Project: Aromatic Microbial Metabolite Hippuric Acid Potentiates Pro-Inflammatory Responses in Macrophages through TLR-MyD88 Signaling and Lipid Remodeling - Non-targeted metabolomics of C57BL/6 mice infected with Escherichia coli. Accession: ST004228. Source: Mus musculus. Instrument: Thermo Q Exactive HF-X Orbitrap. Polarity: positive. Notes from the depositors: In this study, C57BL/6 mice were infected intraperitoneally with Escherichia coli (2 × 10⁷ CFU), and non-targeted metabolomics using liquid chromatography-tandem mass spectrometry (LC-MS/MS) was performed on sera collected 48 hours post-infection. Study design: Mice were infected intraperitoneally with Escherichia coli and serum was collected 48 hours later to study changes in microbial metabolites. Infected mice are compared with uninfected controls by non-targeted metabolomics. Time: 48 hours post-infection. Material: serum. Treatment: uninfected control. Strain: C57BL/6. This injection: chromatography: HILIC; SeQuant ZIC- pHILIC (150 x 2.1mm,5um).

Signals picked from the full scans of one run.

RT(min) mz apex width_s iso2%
9.40 110.0574 6.1e6 5 -
9.40 122.0815 6.0e6 14 -
9.40 216.0638 4.6e6 6 -
9.40 158.0453 9.2e5 8 -
9.40 119.0900 4.2e5 19 -
9.40 309.1299 3.7e5 6 -
9.41 118.0615 2.7e6 3 -
9.41 204.1349 1.1e6 11 -
9.41 308.0916 5.6e5 16 -
9.41 238.0457 5.0e5 9 -
9.43 60.0447 3.6e6 6 -
9.43 148.0803 3.3e6 6 -
9.43 285.1199 3.2e6 8 -
9.43 156.0773 1.8e6 8 -
9.43 262.0512 1.7e6 15 -
9.43 213.0954 7.3e5 70 -
9.45 171.1133 6.4e6 6 -
9.45 88.0396 3.7e6 10 -
9.45 219.1344 6.1e5 9 -
9.45 184.0773 5.0e5 11 -
9.45 104.0724 3.8e5 6 -
9.45 107.0472 3.2e5 9 -
9.47 547.5820 2.6e6 10 -
9.47 79.0433 2.1e6 9 -
9.47 384.1157 1.7e6 9 -
9.47 178.0715 9.4e5 7 -
9.47 212.1028 8.4e5 7 -
9.47 168.0443 7.1e5 10 -
9.47 117.0662 6.0e5 10 -
9.47 92.0467 4.7e5 9 -
9.47 457.1693 3.3e5 7 -
9.49 60.0447 3.2e6 5 -
9.49 150.0765 1.2e6 9 -
9.49 212.0899 9.8e5 20 -
9.49 255.1345 4.9e5 9 -
9.49 215.0948 4.6e5 24 -
9.49 175.1084 3.2e5 12 -
9.49 63.0485 3.2e5 12 -
9.51 160.0802 2.3e6 3 -
9.51 138.0586 1.2e6 10 -
9.51 70.0652 4.9e5 6 -
9.53 171.1133 6.9e6 16 -
9.53 139.0557 3.8e6 10 -
9.53 116.0710 3.8e6 14 -
9.53 106.0866 1.1e6 16 -
9.53 135.0422 1.0e6 12 -
9.53 212.1004 9.5e5 34 -
9.53 333.1409 7.1e5 8 -
9.53 231.0980 6.7e5 9 -
9.53 164.0922 6.4e5 11 -
9.53 230.9916 5.9e5 12 -
9.53 278.0640 3.4e5 7 -
9.53 176.0831 3.2e5 7 -
9.55 195.0034 8.1e5 9 -
9.55 239.1493 6.2e5 133 -
9.55 145.0500 4.1e5 25 -
9.55 248.0535 3.7e5 5 -
9.55 329.1496 3.4e5 7 -
9.56 173.0215 5.7e6 9 -
9.56 59.0607 4.8e6 29 -
9.56 98.9845 3.2e6 10 -
9.56 70.0654 2.0e6 5 -
9.56 190.0480 6.4e5 8 -
9.56 119.0585 4.5e5 9 -
9.56 96.0447 3.3e5 17 -
9.58 205.0825 6.8e6 6 -
9.58 176.1069 3.6e6 11 -
9.58 159.0800 1.4e6 10 -
9.58 158.0928 9.4e5 10 -
9.58 140.0111 5.5e5 7 -
9.58 293.1573 3.5e5 8 -
9.60 387.1915 9.5e5 10 -
9.60 642.3264 4.8e5 10 -
9.60 176.7849 3.6e5 12 -
9.60 175.4258 3.2e5 12 -
9.62 177.1006 5.9e6 10 -
9.62 114.0553 4.8e6 10 -
9.62 115.0870 3.1e6 12 14
9.62 141.0663 8.7e5 11 -
9.62 130.0979 8.3e5 10 -
9.62 142.0503 6.5e5 11 -
9.62 246.1454 5.4e5 9 -
9.62 451.2155 4.5e5 7 -
9.62 174.1130 4.0e5 17 -
9.62 69.0288 3.5e5 9 -
9.64 133.0975 2.3e6 11 -
9.64 298.1016 2.2e6 8 -
9.64 200.1035 6.8e5 12 -
9.64 373.1812 5.2e5 7 -
9.64 259.0931 4.6e5 8 -
9.64 188.0559 3.9e5 13 -
9.66 176.0990 3.9e6 9 -
9.66 305.1461 3.4e6 10 -
9.66 176.1091 1.7e6 11 58
9.66 176.1183 7.1e5 8 -
9.66 159.0819 6.5e5 12 -
9.66 332.1935 5.4e5 9 -
9.66 254.0808 4.2e5 9 -
9.66 97.0763 3.5e5 14 -
9.68 214.0593 5.9e5 11 -
9.68 101.0237 4.2e5 8 -
9.68 332.1570 3.4e5 10 -
9.70 152.1286 3.4e6 282 -
9.70 256.1661 3.7e5 133 -
9.71 176.0861 6.5e5 8 -
9.71 419.3164 5.2e5 141 -
9.73 255.0651 9.0e5 8 -
9.73 73.0650 4.7e5 128 -
9.73 360.1506 4.4e5 20 -
9.73 171.0058 4.2e5 7 -
9.73 365.1061 3.6e5 12 -
9.75 172.1337 2.6e6 48 -
9.77 134.0816 8.7e5 10 -
9.79 152.1286 2.8e6 25 -
9.79 191.0668 1.2e6 9 -
9.79 270.1012 1.2e6 9 -
9.81 61.0400 1.9e6 15 -
9.81 212.0439 1.6e6 7 -
9.83 130.0503 6.1e6 24 -
9.83 156.0773 4.8e5 23 -
9.83 102.1281 4.7e5 101 -
9.85 263.0137 2.9e6 9 10
9.85 161.1289 2.1e6 6 -
9.85 271.0278 9.8e5 10 -
9.87 59.0608 5.3e6 8 -
9.87 141.1139 2.7e6 198 -
9.87 245.0389 1.1e6 10 -
9.87 251.0417 7.0e5 11 -
9.87 248.0426 4.3e5 10 -
9.87 278.9876 3.4e5 9 -
9.87 337.9780 3.2e5 10 -
9.90 91.0545 1.5e6 95 -
9.92 171.1133 6.7e6 15 -
9.92 118.0866 6.2e6 120 -
9.92 239.1396 4.4e6 71 -
9.92 161.1290 2.9e6 8 -
9.92 234.0777 2.3e6 23 5
9.92 278.1254 8.8e5 14 -
9.92 175.0831 6.6e5 9 -
9.92 190.9933 5.9e5 10 -
9.94 59.0608 4.6e6 12 -
9.94 253.0090 4.9e5 11 -
9.94 190.1192 4.8e5 9 -
9.94 231.0271 4.5e5 10 -
9.94 315.1590 3.7e5 23 -
9.94 250.0516 3.4e5 15 -
9.96 262.1040 6.5e6 8 -
9.96 180.0871 1.3e6 11 11
9.96 133.0612 5.0e5 19 -
9.96 308.0917 4.6e5 23 -
9.98 206.1141 3.5e5 9 -
10.00 399.1454 1.3e6 9 -
10.00 164.0745 1.0e6 10 -
10.02 164.0088 4.6e5 10 -
10.02 221.0774 4.2e5 9 -
10.02 309.1663 3.7e5 9 -
10.02 379.0855 3.3e5 8 -
10.04 314.1241 6.5e6 9 -
10.04 203.0532 3.6e6 10 -
10.04 121.0652 5.2e5 8 -
10.04 64.0161 4.9e5 26 -
10.04 244.0798 4.9e5 10 -
10.05 142.0269 3.7e6 11 -
10.07 122.0817 6.8e6 5 -
10.07 195.1234 1.7e6 9 -
10.07 360.1298 3.6e5 8 -
10.07 335.0744 3.4e5 9 -
10.09 469.1069 9.4e5 9 -
10.09 97.0288 5.8e5 11 -
10.13 114.0917 4.5e6 87 -
10.13 198.0979 3.5e6 9 -
10.13 217.1077 2.0e6 26 -
10.15 201.9844 8.8e5 10 -
10.15 110.0604 3.6e5 12 -
10.17 143.1184 2.3e6 10 -
10.17 126.0918 1.7e6 14 -
10.17 416.8614 1.5e6 8 -
10.17 336.8948 1.2e6 12 -
10.17 98.9845 9.6e5 10 -
10.17 256.9284 7.3e5 17 -
10.17 198.0768 4.4e5 10 -
10.17 438.8434 4.2e5 9 -
10.17 358.8768 4.1e5 12 -
10.19 152.0711 4.3e5 10 -
10.22 147.0769 6.4e6 6 -
10.22 195.1233 1.8e6 7 -
10.22 116.1074 5.0e5 23 -
10.24 171.1133 5.5e6 8 -
10.24 152.1286 2.7e6 7 -
10.24 109.0288 4.9e5 9 -
10.24 88.1124 4.6e5 31 -
10.24 152.0558 3.9e5 9 -
10.26 276.1560 4.1e6 5 -
10.28 580.9931 7.9e5 12 -
10.28 212.0899 6.9e5 34 -
10.28 487.0079 4.6e5 11 -
10.28 298.0532 4.3e5 12 -
10.30 483.0159 5.8e6 14 46
10.30 425.9942 6.6e5 12 45
10.30 449.0780 4.1e5 14 -
10.30 582.9883 3.5e5 12 -
10.32 276.1561 6.6e6 7 -
10.32 370.0745 2.4e6 12 9
10.32 144.9826 1.5e6 103 -
10.32 219.1345 4.1e5 7 -
10.34 147.0768 7.1e6 13 -
10.34 194.0851 6.9e6 22 -
10.34 250.0386 6.1e5 10 -
10.41 243.0270 4.3e5 9 -
10.41 428.0800 3.7e5 8 -
10.47 176.9718 2.6e6 45 -
10.47 353.1349 1.7e6 10 -
10.49 239.1396 4.0e6 13 -
10.49 290.1715 6.8e5 9 -
10.49 295.1505 4.8e5 22 -
10.53 291.1304 2.2e6 9 -
10.53 61.0400 1.9e6 96 -
10.53 405.1623 1.3e6 9 -
10.55 142.9485 5.0e5 34 -
10.56 147.0769 4.4e6 33 -
10.56 337.1723 3.5e6 9 -
10.56 176.9621 9.7e5 47 -
10.56 291.1194 3.4e5 8 -
10.58 334.1250 3.2e5 8 -
10.60 177.0512 4.6e5 9 -
10.62 130.1594 1.4e6 175 -
10.72 59.0607 5.0e6 6 -
10.72 242.6425 1.6e6 10 -
10.74 194.0851 5.8e6 13 -
10.74 277.1036 4.7e6 8 -
10.74 195.1233 1.6e6 17 -
10.74 283.0194 1.0e6 9 -
10.74 278.0641 6.5e5 9 -
10.74 225.0164 6.2e5 9 -
10.74 127.0394 5.9e5 9 -
10.74 261.0376 4.0e5 9 -
10.76 521.2728 1.3e6 17 -
10.76 156.9911 9.9e5 51 -
10.76 521.5236 7.8e5 16 -
10.76 205.1189 6.9e5 9 -
10.76 521.7740 4.0e5 7 -
10.76 560.0801 3.2e5 15 -
10.83 59.0607 5.0e6 10 -
10.83 74.0967 1.7e6 93 -
10.83 521.0220 1.2e6 18 -
10.83 156.0772 5.6e5 42 -
10.85 305.0985 4.6e5 8 -
10.85 263.0880 4.2e5 8 -
10.89 104.0722 4.6e5 5 -
10.91 234.0776 1.0e6 49 -
10.93 187.0008 3.4e5 8 -
10.95 304.1622 5.4e6 3 -
10.95 193.9984 3.5e6 17 -
10.95 669.0806 1.9e6 9 47
10.96 171.1133 5.2e6 14 -
10.96 276.1561 4.8e6 5 -
10.96 613.1608 3.0e6 8 7
10.96 335.0438 7.9e5 8 -
10.96 308.0818 5.3e5 9 -
10.96 315.1592 3.7e5 11 -
10.96 336.0415 3.6e5 9 -
10.98 320.1095 5.3e5 7 -
10.98 277.1036 4.1e5 8 -
11.00 198.9537 2.7e6 40 -
11.00 152.5849 9.7e5 10 -
11.00 236.9386 3.4e5 60 -
11.02 195.1233 1.6e6 9 -
11.02 394.8923 4.7e5 16 -
11.04 194.0852 6.4e6 12 -
11.04 278.5732 1.4e6 8 -
11.06 314.9446 3.9e5 15 -
11.08 374.9054 5.9e5 57 -
11.08 370.0988 5.8e5 8 -
11.10 59.0608 5.8e6 23 -
11.10 88.0760 5.0e6 125 -
11.10 280.9944 3.2e6 13 13
11.10 192.0508 7.6e5 9 -
11.10 257.9783 5.4e5 11 -
11.10 157.9890 4.4e5 22 -
11.10 415.9319 4.0e5 21 -
11.12 239.9676 8.6e5 58 -
11.12 212.0909 6.7e5 12 -
11.12 315.9426 5.4e5 18 -
11.13 550.8697 7.9e5 113 -
11.13 176.9669 7.8e5 9 -
11.13 354.9401 7.0e5 99 -
11.13 196.0026 6.7e5 62 -
11.13 193.9929 4.3e5 13 -
11.13 176.9653 3.6e5 19 -
11.15 528.9004 3.4e6 142 -
11.15 195.0018 6.1e5 53 -
11.15 164.0674 4.2e5 36 -
11.17 217.9984 6.2e6 25 -
11.17 114.0917 4.3e6 7 -
11.17 139.0030 2.4e6 4 -
11.17 199.9878 1.3e6 55 -
11.17 176.9761 9.0e5 19 -
11.19 158.9612 2.4e6 12 -
11.19 206.1526 5.5e5 12 -
11.19 168.9902 4.5e5 8 -
11.21 98.9845 1.1e6 31 -
11.23 149.0238 6.4e6 65 -
11.23 129.0186 4.7e6 11 -
11.23 248.0223 5.9e5 7 -
11.23 389.9440 5.5e5 8 -
11.23 158.9866 4.1e5 15 -
11.23 308.9923 3.4e5 9 -
11.25 194.0851 6.7e6 4 -
11.25 289.9810 5.4e6 11 41
11.25 139.0030 3.6e6 9 -
11.25 147.0292 2.4e6 11 -
11.25 111.0080 1.3e6 11 -
11.25 387.9486 1.2e6 8 -
11.25 176.9672 1.0e6 36 -
11.25 175.0243 8.5e5 11 -
11.25 584.8201 8.4e5 15 48
11.25 157.0136 8.3e5 12 -
11.25 265.9811 7.8e5 12 -
11.25 188.1162 7.2e5 9 -
11.25 90.0917 7.0e5 146 -
11.25 465.9454 5.8e5 11 -
11.25 337.9350 5.6e5 9 -
11.25 346.9220 5.0e5 9 -
11.25 449.8824 4.9e5 15 -
11.25 52.5146 4.7e5 11 -
11.25 133.0282 4.7e5 8 -
11.25 363.9487 4.6e5 8 -
11.25 104.0983 4.6e5 6 -
11.25 245.9912 3.6e5 11 -
11.26 331.0077 3.3e6 11 -
11.26 193.0349 1.8e6 11 -
11.26 307.0077 1.6e6 11 41
11.26 333.0031 1.3e6 11 -
11.26 424.9186 1.2e6 10 -
11.26 290.9789 1.2e6 13 -
11.26 297.0573 1.0e6 10 -
11.26 256.0307 9.5e5 11 -
11.26 408.8557 7.7e5 12 -
11.26 104.0985 7.5e5 6 -
11.26 353.9392 7.0e5 19 -
11.26 332.0055 5.0e5 11 -
11.26 52.5150 3.5e5 16 -
11.26 365.9440 3.4e5 6 -
11.26 390.9682 3.3e5 9 -
11.26 440.9821 3.2e5 7 -
11.26 173.1371 3.2e5 76 -
11.28 105.1043 1.4e6 6 -
11.28 369.9624 8.4e5 24 -
11.28 426.9142 4.9e5 11 -
11.28 176.9783 4.1e5 12 -
11.28 176.9537 3.2e5 12 -
11.30 115.9644 3.2e5 17 -
11.32 58.0655 2.1e6 6 -
11.32 113.1727 7.5e5 6 -
11.32 332.0111 3.4e5 11 -
11.34 113.1613 2.9e6 4 -
11.34 60.0811 2.8e6 7 -
11.34 69.1375 1.2e6 16 -
11.34 176.9682 1.1e6 27 -
11.34 113.1538 1.1e6 12 -
11.36 176.9762 8.0e5 19 -
11.36 66.1156 4.8e5 12 -
11.36 64.1031 3.6e5 12 -
11.38 105.1043 2.7e6 6 -
11.38 215.0167 1.3e6 13 -
11.38 131.1183 3.8e5 17 -
11.38 300.2023 3.4e5 12 -
11.40 58.0655 2.3e6 4 -
11.40 112.1576 2.2e6 13 -
11.40 114.1608 9.5e5 13 -
11.40 704.8647 9.0e5 105 -
11.40 59.0733 6.4e5 11 -
11.40 205.1553 3.4e5 15 -
11.40 230.9908 3.2e5 11 -
11.41 180.0871 3.2e5 42 -
11.43 60.0811 2.7e6 10 -
11.43 103.7991 5.0e5 12 -
11.43 104.4168 4.6e5 18 -
11.43 68.1297 4.2e5 17 -
11.43 251.0473 3.2e5 179 -
11.45 88.0760 4.8e6 15 -
11.47 149.0238 6.5e6 16 -
11.47 104.1094 5.8e6 10 -
11.47 104.0986 1.9e6 9 -
11.47 113.1664 1.8e6 4 -
11.47 113.1696 5.3e5 15 -
11.47 338.3423 5.1e5 95 -
11.47 280.2640 4.1e5 37 -
11.47 113.1712 3.2e5 19 -
11.49 104.1111 1.3e6 11 -
11.51 104.0989 1.0e6 6 -
11.53 59.0733 3.7e5 4 -
11.54 114.0917 4.9e6 35 -
11.54 195.1233 1.7e6 60 -
11.54 212.0902 6.4e5 29 -
11.54 193.9932 3.4e5 31 -
11.56 265.1123 2.0e6 20 -
11.56 122.0717 8.9e5 19 -
11.56 144.0482 3.5e5 19 -
11.58 132.1023 4.4e5 41 -
